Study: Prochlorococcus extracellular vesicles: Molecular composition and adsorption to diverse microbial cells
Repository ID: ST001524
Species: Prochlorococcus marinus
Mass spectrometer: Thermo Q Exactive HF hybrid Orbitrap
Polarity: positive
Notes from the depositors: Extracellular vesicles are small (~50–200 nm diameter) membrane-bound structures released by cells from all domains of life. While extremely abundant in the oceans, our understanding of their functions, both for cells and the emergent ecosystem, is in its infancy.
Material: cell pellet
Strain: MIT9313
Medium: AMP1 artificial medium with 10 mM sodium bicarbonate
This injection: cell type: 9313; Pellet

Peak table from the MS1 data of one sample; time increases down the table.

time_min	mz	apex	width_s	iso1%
24.50	237.954	1.3e5	73	-
24.50	180.062	9.6e4	100	-
24.51	158.165	7.4e4	90	-
24.54	195.974	2.1e5	75	-
24.58	212.986	1.1e5	49	-
24.61	97.992	4.3e5	99	-
24.61	140.067	9.3e4	92	-
24.65	128.118	2.0e5	4	-
24.65	142.054	8.2e4	90	-
24.70	223.987	1.8e5	74	-
24.70	222.057	6.9e4	66	-
24.72	124.044	3.6e5	99	-
24.72	237.001	2.3e5	74	-
24.72	157.028	1.4e5	90	-
24.72	203.007	8.4e4	64	-
24.72	328.978	7.1e4	40	-
24.73	166.071	2.5e5	96	-
24.75	313.000	4.4e5	72	-
24.75	222.024	1.6e5	74	-
24.75	267.976	1.5e5	71	25
24.75	189.062	8.9e4	98	-
24.75	210.072	8.2e4	96	-
24.78	155.982	9.4e4	62	-
24.79	314.997	1.4e5	65	-
24.79	179.997	7.8e4	73	-
24.81	255.963	8.3e4	51	-
24.83	167.068	2.4e5	97	-
24.83	184.075	1.4e5	91	-
24.83	227.018	1.1e5	69	-
24.84	221.023	6.6e5	76	-
24.84	237.987	5.9e5	63	-
24.84	239.021	4.0e5	47	-
24.84	239.985	2.5e5	62	-
24.84	269.011	1.9e5	69	30
24.84	254.966	7.7e4	59	-
24.86	338.342	1.3e5	66	28
24.86	276.196	1.1e5	101	-
24.86	233.980	8.4e4	38	-
24.86	232.984	7.7e4	34	-
24.87	223.021	1.9e5	73	-
24.89	179.054	3.6e5	95	-
24.89	143.011	1.0e5	93	-
24.89	284.988	7.9e4	63	-
24.89	184.037	7.3e4	83	-
24.90	201.039	2.8e5	67	14
24.90	181.048	1.7e5	94	-
24.90	314.002	1.4e5	66	-
